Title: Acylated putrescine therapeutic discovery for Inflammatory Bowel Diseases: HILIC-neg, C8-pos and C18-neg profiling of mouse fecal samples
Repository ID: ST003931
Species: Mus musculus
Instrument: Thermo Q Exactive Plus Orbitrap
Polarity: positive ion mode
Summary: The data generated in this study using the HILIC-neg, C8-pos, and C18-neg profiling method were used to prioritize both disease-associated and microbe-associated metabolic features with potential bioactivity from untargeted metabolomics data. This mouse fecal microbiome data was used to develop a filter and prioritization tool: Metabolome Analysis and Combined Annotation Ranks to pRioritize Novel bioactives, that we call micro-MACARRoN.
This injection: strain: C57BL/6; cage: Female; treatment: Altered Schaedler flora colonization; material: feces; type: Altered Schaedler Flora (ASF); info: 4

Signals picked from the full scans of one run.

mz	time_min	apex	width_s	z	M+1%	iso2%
308.160	0.69	3.8e5	6	-	-	-
353.171	0.69	3.8e5	8	-	-	-
401.204	0.69	3.8e5	4	-	-	-
519.264	0.69	3.7e5	4	-	-	-
516.154	0.69	3.7e5	4	-	-	-
350.171	0.69	3.7e5	5	-	-	-
321.145	0.69	3.7e5	5	-	-	-
313.140	0.69	3.7e5	4	-	-	-
334.176	0.69	3.7e5	9	-	-	-
314.207	0.69	3.7e5	4	-	-	-
305.161	0.69	3.7e5	4	-	-	-
369.177	0.69	3.6e5	3	-	-	-
320.161	0.69	3.5e5	2	-	-	-
465.271	0.69	3.4e5	4	-	-	-
347.193	0.69	3.4e5	3	-	-	-
345.153	0.69	3.3e5	2	-	-	-
373.173	0.69	3.3e5	4	-	-	-
503.283	0.69	3.2e5	2	-	-	-
338.123	0.69	3.2e5	4	-	-	-
330.239	0.69	3.2e5	4	-	-	-
372.168	0.69	3.2e5	5	-	-	-
294.134	0.69	3.2e5	4	-	-	-
238.107	0.69	3.2e5	9	-	-	-
368.230	0.69	3.1e5	2	-	-	-
505.280	0.70	1.6e6	3	1	29	-
294.155	0.70	1.5e6	4	-	-	-
589.303	0.70	1.4e6	3	1	36	-
303.134	0.70	1.4e6	4	1	22	-
407.229	0.70	1.3e6	4	1	22	-
324.192	0.70	1.3e6	5	-	-	-
286.140	0.70	1.2e6	3	-	-	-
297.145	0.70	1.1e6	5	-	-	-
647.394	0.70	1.1e6	2	-	-	-
324.155	0.70	1.1e6	5	-	-	-
269.132	0.70	9.9e5	3	-	-	-
362.208	0.70	9.8e5	4	-	-	-
302.208	0.70	9.3e5	3	-	-	-
727.351	0.70	9.0e5	2	-	-	-
514.285	0.70	8.4e5	3	-	-	-
476.307	0.70	8.3e5	3	-	-	-
535.276	0.70	8.0e5	3	-	-	-
531.311	0.70	7.9e5	3	1	41	-
375.190	0.70	7.9e5	4	-	-	-
444.281	0.70	7.5e5	3	-	-	-
292.248	0.70	7.4e5	3	-	-	-
352.223	0.70	7.3e5	3	-	-	-
261.145	0.70	7.2e5	4	-	-	-
357.178	0.70	7.2e5	4	-	-	-
473.200	0.70	7.1e5	3	-	-	-
611.268	0.70	6.6e5	3	-	-	-
564.359	0.70	6.5e5	3	-	-	-
336.192	0.70	6.4e5	8	-	-	-
515.286	0.70	6.3e5	3	-	-	-
446.261	0.70	6.3e5	3	-	-	-
399.260	0.70	6.3e5	4	-	-	-
403.255	0.70	6.2e5	3	-	-	-
366.202	0.70	6.1e5	3	-	-	-
346.197	0.70	6.1e5	3	-	-	-
879.382	0.70	5.9e5	4	-	-	-
334.213	0.70	5.9e5	4	-	-	-
323.160	0.70	5.9e5	7	-	-	-
462.269	0.70	5.8e5	2	-	-	-
389.240	0.70	5.7e5	4	-	-	-
342.239	0.70	5.7e5	4	-	-	-
328.139	0.70	5.7e5	3	-	-	-
360.192	0.70	5.6e5	4	-	-	-
442.266	0.70	5.6e5	4	-	-	-
330.202	0.70	5.6e5	4	-	-	-
229.118	0.70	5.5e5	5	-	-	-
454.265	0.70	5.5e5	3	-	-	-
392.218	0.70	5.5e5	5	-	-	-
551.323	0.70	5.5e5	4	-	-	-
373.245	0.70	5.4e5	3	-	-	-
316.150	0.70	5.3e5	4	-	-	-
529.295	0.70	5.3e5	3	-	-	-
244.118	0.70	5.3e5	4	-	-	-
253.155	0.70	5.1e5	8	-	-	-
538.284	0.70	5.1e5	4	-	-	-
371.194	0.70	5.0e5	4	-	-	-
532.295	0.70	4.9e5	4	-	-	-
343.198	0.70	4.9e5	4	-	-	-
383.193	0.70	4.9e5	3	-	-	-
260.222	0.70	4.9e5	4	-	-	-
348.176	0.70	4.8e5	4	-	-	-
488.307	0.70	4.8e5	3	-	-	-
608.386	0.70	4.7e5	3	-	-	-
474.292	0.70	4.7e5	4	-	-	-
364.187	0.70	4.6e5	3	-	-	-
414.203	0.70	4.6e5	4	-	-	-
260.161	0.70	4.5e5	4	-	-	-
323.170	0.70	4.5e5	3	-	-	-
366.179	0.70	4.5e5	3	-	-	-
446.227	0.70	4.4e5	4	-	-	-
304.176	0.70	4.3e5	6	-	-	-
304.187	0.70	4.3e5	4	-	-	-
345.186	0.70	4.3e5	6	-	-	-
430.265	0.70	4.2e5	3	-	-	-
293.150	0.70	4.1e5	9	-	-	-
474.257	0.70	4.0e5	3	-	-	-
377.171	0.70	3.9e5	3	-	-	-
326.161	0.70	3.9e5	4	-	-	-
392.182	0.70	3.9e5	3	-	-	-
569.294	0.70	3.9e5	3	-	-	-
410.174	0.70	3.9e5	3	-	-	-
360.212	0.70	3.8e5	4	-	-	-
448.154	0.70	3.8e5	4	-	-	-
267.170	0.70	3.8e5	4	-	-	-
675.339	0.70	3.8e5	3	-	-	-
428.250	0.70	3.8e5	3	-	-	-
395.228	0.70	3.8e5	4	-	-	-
270.134	0.70	3.7e5	7	-	-	-
242.150	0.70	3.6e5	5	-	-	-
488.272	0.70	3.6e5	3	-	-	-
429.271	0.70	3.6e5	3	-	-	-
480.249	0.70	3.6e5	3	-	-	-
315.155	0.70	3.5e5	3	-	-	-
382.197	0.70	3.4e5	4	-	-	-
404.229	0.70	3.4e5	4	-	-	-
283.175	0.70	3.4e5	3	-	-	-
400.254	0.70	3.4e5	3	-	-	-
414.235	0.70	3.4e5	4	-	-	-
344.255	0.70	3.3e5	2	-	-	-
382.234	0.70	3.3e5	5	-	-	-
689.300	0.70	3.3e5	1	-	-	-
373.140	0.70	3.2e5	3	-	-	-
392.229	0.70	3.2e5	3	-	-	-
277.154	0.70	3.2e5	5	-	-	-
340.197	0.70	3.2e5	5	-	-	-
376.186	0.70	3.2e5	5	-	-	-
585.313	0.70	3.2e5	4	-	-	-
378.166	0.70	3.2e5	5	-	-	-
402.270	0.70	3.1e5	2	-	-	-
361.208	0.70	3.1e5	3	-	-	-
498.289	0.70	1.8e6	3	1	38	-
430.211	0.70	1.3e6	3	1	37	-
563.322	0.70	1.0e6	3	-	-	-
274.238	0.70	9.0e5	3	-	-	-
684.344	0.70	8.4e5	3	1	48	-
534.300	0.70	8.3e5	2	-	-	-
359.229	0.70	8.3e5	3	-	-	-
542.270	0.70	7.8e5	3	-	-	-
316.187	0.70	7.4e5	4	-	-	-
300.155	0.70	6.8e5	4	-	-	-
502.323	0.70	6.3e5	3	-	-	-
391.208	0.70	6.1e5	3	-	-	-
512.271	0.70	5.9e5	3	-	-	-
368.218	0.70	5.9e5	9	-	-	-
511.255	0.70	5.8e5	5	-	-	-
376.223	0.70	5.5e5	3	-	-	-
316.223	0.70	5.5e5	4	-	-	-
290.171	0.70	5.4e5	4	-	-	-
290.160	0.70	5.3e5	5	-	-	-
409.245	0.70	5.1e5	4	-	-	-
288.254	0.70	5.0e5	3	-	-	-
479.158	0.70	5.0e5	6	-	-	-
354.214	0.70	4.9e5	4	-	-	-
435.165	0.70	4.8e5	3	-	-	-
425.239	0.70	4.8e5	5	-	-	-
543.278	0.70	4.7e5	3	-	-	-
352.187	0.70	4.5e5	5	-	-	-
491.149	0.70	4.4e5	3	-	-	-
331.198	0.70	4.3e5	4	-	-	-
309.181	0.70	4.3e5	5	-	-	-
546.295	0.70	4.3e5	3	-	-	-
652.412	0.70	4.3e5	3	-	-	-
346.233	0.70	4.3e5	4	-	-	-
355.187	0.70	4.2e5	4	-	-	-
366.213	0.70	4.2e5	4	-	-	-
456.282	0.70	4.1e5	3	-	-	-
425.192	0.70	4.1e5	4	-	-	-
542.317	0.70	4.1e5	3	-	-	-
263.103	0.70	4.0e5	4	-	-	-
414.169	0.70	3.9e5	2	-	-	-
592.299	0.70	3.9e5	3	-	-	-
467.250	0.70	3.7e5	3	-	-	-
354.184	0.70	3.6e5	2	-	-	-
434.228	0.70	3.5e5	6	-	-	-
324.145	0.70	3.4e5	5	-	-	-
462.221	0.70	3.4e5	4	-	-	-
510.235	0.70	3.3e5	2	-	-	-
496.274	0.70	3.2e5	3	-	-	-
249.111	0.70	3.2e5	7	-	-	-
393.213	0.70	3.2e5	3	-	-	-
466.230	0.70	3.2e5	3	-	-	-
547.312	0.70	3.1e5	5	-	-	-
228.069	0.70	3.1e5	5	-	-	-
516.300	0.71	1.4e6	3	1	44	-
338.207	0.71	9.4e5	4	-	-	-
518.262	0.71	8.3e5	4	-	-	-
661.306	0.71	8.3e5	5	1	46	-
458.297	0.71	7.0e5	3	-	-	-
340.187	0.71	6.8e5	5	-	-	-
306.264	0.71	5.6e5	3	-	-	-
306.181	0.71	5.3e5	9	-	-	-
427.219	0.71	5.1e5	3	-	-	-
401.159	0.71	4.9e5	4	-	-	-
600.292	0.71	4.8e5	4	-	-	-
348.155	0.71	4.3e5	5	-	-	-
649.277	0.71	4.1e5	4	-	-	-
378.203	0.71	4.1e5	4	-	-	-
231.170	0.71	4.1e5	5	-	-	-
393.223	0.71	4.1e5	3	-	-	-
384.223	0.71	4.0e5	4	-	-	-
453.344	0.71	3.9e5	3	-	-	-
584.309	0.71	3.7e5	3	-	-	-
596.292	0.71	3.6e5	2	-	-	-
472.276	0.71	3.4e5	4	-	-	-
280.118	0.71	3.4e5	4	-	-	-
477.271	0.71	1.0e6	3	-	-	-
488.253	0.71	9.4e5	3	-	-	-
567.284	0.71	6.7e5	4	-	-	-
547.349	0.71	5.9e5	3	-	-	-
414.270	0.71	5.5e5	3	-	-	-
343.161	0.71	5.0e5	4	-	-	-
337.176	0.71	5.0e5	8	-	-	-
227.128	0.71	4.7e5	5	-	-	-
365.192	0.71	4.6e5	4	-	-	-
455.216	0.71	3.9e5	2	-	-	-
283.108	0.71	3.7e5	2	-	-	-
410.239	0.71	3.5e5	3	-	-	-
267.113	0.71	3.4e5	4	-	-	-
540.328	0.71	3.4e5	5	-	-	-
384.176	0.71	3.4e5	4	-	-	-
355.150	0.71	3.3e5	4	-	-	-
317.113	0.71	3.2e5	5	-	-	-
903.379	0.71	3.1e5	2	-	-	-
598.336	0.71	3.1e5	1	-	-	-
880.385	0.71	3.1e5	3	-	-	-
499.254	0.71	1.1e6	6	1	31	-
571.274	0.71	7.9e5	4	-	-	-
572.273	0.71	7.1e5	4	-	-	-
555.280	0.71	6.0e5	5	-	-	-
564.302	0.71	5.4e5	3	-	-	-
516.338	0.71	5.2e5	3	-	-	-
882.434	0.71	5.0e5	3	-	-	-
459.239	0.71	4.7e5	3	-	-	-
341.171	0.71	4.6e5	5	-	-	-
671.288	0.71	4.3e5	2	-	-	-
370.244	0.71	3.9e5	3	-	-	-
336.202	0.71	3.4e5	4	-	-	-
568.313	0.71	3.3e5	4	-	-	-
400.221	0.71	3.3e5	4	-	-	-
424.219	0.71	3.2e5	3	-	-	-
265.144	0.71	3.1e5	4	-	-	-
362.171	0.71	3.1e5	5	-	-	-
396.213	0.71	3.1e5	2	-	-	-
412.236	0.72	6.2e5	3	-	-	-
651.361	0.72	4.5e5	4	-	-	-
519.282	0.72	4.1e5	5	-	-	-
265.165	0.72	3.6e5	4	-	-	-
591.301	0.72	4.5e5	4	-	-	-
328.187	0.72	3.4e5	4	-	-	-
433.207	0.73	5.9e5	4	-	-	-
472.312	0.73	5.5e5	3	-	-	-
428.286	0.73	5.1e5	3	-	-	-
400.269	0.73	3.5e5	3	-	-	-
273.123	0.73	1.1e6	5	-	-	-
643.295	0.73	7.6e5	4	1	43	-
456.192	0.73	4.4e5	3	-	-	-
489.307	0.74	7.9e5	3	1	30	-
603.302	0.74	6.2e5	4	1	50	-
491.262	0.74	3.6e5	3	-	-	-
530.354	0.74	3.2e5	3	-	-	-
242.100	0.74	9.1e5	7	-	-	-
625.284	0.74	4.3e5	3	-	-	-
287.147	0.74	4.2e5	3	-	-	-
505.264	0.74	3.4e5	2	-	-	-
585.292	0.75	5.5e5	6	-	-	-
285.131	0.75	3.3e5	5	-	-	-
323.206	0.75	6.9e5	3	-	-	-
486.328	0.75	3.8e5	3	-	-	-
437.096	0.75	3.1e5	3	-	-	-
398.275	0.76	5.4e5	3	-	-	-
251.125	0.76	4.7e5	6	-	-	-
433.173	0.76	1.2e6	8	1	21	-
244.079	0.76	9.1e5	7	-	-	-
311.121	0.76	7.8e5	7	-	-	-
347.095	0.77	1.7e6	9	1	14	3
460.221	0.78	5.8e5	6	1	29	-
327.116	0.78	3.7e5	7	1	15	-
363.069	0.79	3.5e5	9	-	-	-
252.045	2.20	3.5e5	122	-	-	-
449.154	2.42	1.0e6	132	-	-	-
246.206	2.46	3.1e5	30	1	16	-
278.232	2.48	5.2e5	32	-	-	-
413.120	2.51	4.3e5	7	1	24	-
476.194	2.55	6.2e5	6	1	32	8
468.249	2.59	1.3e6	5	1	31	5
490.231	2.59	9.3e5	5	1	30	6
481.195	2.68	8.6e5	5	1	25	4
238.067	2.68	4.2e5	134	-	-	-
521.159	2.75	4.7e5	4	1	30	-
457.147	2.82	4.8e5	5	1	24	-
439.198	2.83	6.3e5	4	1	23	-
430.211	2.83	7.6e5	7	1	18	5
295.105	2.90	8.0e5	13	1	16	-
273.123	2.90	7.3e5	12	1	18	-
689.268	2.96	4.6e5	4	1	41	9
410.175	2.96	3.1e5	3	1	24	-
639.324	2.97	1.7e6	9	1	34	9
502.232	2.97	3.3e5	3	-	-	-
480.250	2.98	3.4e5	4	1	32	9
306.264	3.00	4.8e5	5	-	-	-
403.163	3.00	1.5e6	3	1	23	3
381.180	3.01	7.6e5	3	1	24	-
401.160	3.01	5.4e5	3	1	22	-
441.152	3.01	3.4e5	4	1	34	-
533.297	3.02	8.5e5	9	-	-	-
469.245	3.03	6.3e5	4	1	21	-
843.357	3.03	8.0e5	3	1	50	15
535.276	3.03	5.5e5	6	1	27	-
881.396	3.05	5.5e5	2	1	36	15
479.158	3.05	9.1e5	4	1	29	9
598.335	3.07	6.6e5	5	-	-	-
550.295	3.07	4.8e5	6	1	19	-
410.239	3.07	3.1e5	5	-	-	-
549.292	3.09	1.6e6	6	-	-	-
473.199	3.10	7.8e5	3	1	24	-
341.171	3.10	5.0e5	4	-	-	-
637.227	3.10	3.5e5	6	1	43	-
584.308	3.10	3.5e5	5	1	29	-
871.353	3.11	3.4e5	4	1	54	-
511.255	3.12	1.5e6	4	1	27	-
568.313	3.12	6.0e5	4	1	34	-
667.237	3.13	8.9e5	5	1	32	10
592.297	3.13	5.0e5	4	-	-	-
324.217	3.13	4.9e5	5	1	23	-
488.253	3.13	1.3e6	5	1	23	-
901.364	3.13	9.0e5	4	1	52	-
455.217	3.13	8.3e5	3	-	-	-
477.200	3.13	4.7e5	3	1	28	-
454.265	3.13	4.4e5	4	-	-	-
671.258	3.13	3.7e5	3	1	41	-
410.254	3.15	3.9e5	3	1	28	-
621.313	3.16	1.4e6	5	1	37	9
556.297	3.16	5.7e5	3	-	-	-
414.270	3.16	5.1e5	5	1	16	-
477.271	3.17	8.2e5	5	1	25	-
334.186	3.17	6.7e5	7	1	18	-
606.258	3.19	7.8e5	3	1	39	5
498.291	3.19	5.6e5	5	-	-	-
227.125	3.19	3.3e5	5	-	-	-
636.268	3.20	1.7e6	3	1	37	9
517.159	3.21	6.5e5	4	1	27	-
666.279	3.21	3.2e5	4	1	34	-
589.304	3.21	8.9e5	3	1	35	-
614.286	3.21	6.9e5	5	-	-	-
458.296	3.21	5.7e5	5	1	23	-
377.280	3.21	4.2e5	6	-	-	-
309.087	3.21	3.2e5	4	-	-	-
320.280	3.21	3.1e5	4	1	20	-
567.282	3.23	7.1e5	6	1	31	-
897.342	3.23	5.2e5	3	1	51	17
392.218	3.23	3.5e5	3	1	36	-
340.233	3.23	8.4e5	6	1	19	-
345.189	3.23	4.4e5	5	1	14	-
542.318	3.23	4.3e5	3	1	23	-
514.240	3.24	5.5e5	3	1	29	-
527.248	3.24	4.8e5	4	1	30	-
505.266	3.24	1.2e6	4	1	26	-
637.216	3.25	4.1e5	4	1	37	-
502.323	3.25	4.0e5	5	1	28	-
398.239	3.25	3.6e5	5	1	18	-
611.267	3.27	9.6e5	3	1	31	-
643.295	3.28	4.0e5	3	-	-	-
519.281	3.28	6.1e5	4	1	29	-
277.128	3.28	3.8e5	4	1	14	-
238.141	3.28	3.5e5	3	-	-	-
532.295	3.29	6.8e5	4	1	28	-
367.210	3.29	4.1e5	21	-	-	-
584.274	3.29	4.0e5	9	-	-	-
601.286	3.29	3.1e5	6	1	39	-
395.290	3.29	3.1e5	8	-	-	-
384.259	3.29	5.7e5	4	-	-	-
442.265	3.29	4.2e5	5	1	17	-
406.207	3.29	3.7e5	3	-	-	-
487.255	3.29	3.5e5	3	-	-	-
591.302	3.30	3.9e5	4	-	-	-
491.260	3.30	1.6e6	3	1	27	-
254.173	3.31	5.5e5	5	1	13	-
490.338	3.31	3.2e5	3	1	47	-
252.157	3.32	6.2e5	10	1	12	-
337.154	3.32	4.5e5	3	1	21	-
359.137	3.32	3.2e5	2	1	18	-
288.217	3.32	3.1e5	4	-	-	-
564.324	3.32	6.7e5	4	-	-	-
546.294	3.33	5.9e5	4	1	19	-
371.241	3.33	3.7e5	8	1	20	-
596.292	3.33	1.0e6	3	1	34	-
373.235	3.33	5.2e5	3	1	22	-
640.317	3.33	5.2e5	3	1	37	11
601.247	3.33	4.5e5	3	1	34	-
428.286	3.34	1.1e6	4	1	22	-
549.137	3.35	9.8e5	5	1	29	8
268.188	3.35	5.5e5	12	-	-	-
476.359	3.35	3.8e5	3	1	28	-
331.082	3.35	3.6e5	3	1	23	-
547.349	3.36	1.9e6	3	1	34	6
651.360	3.36	1.6e6	5	1	38	9
689.299	3.36	3.8e5	3	1	42	-
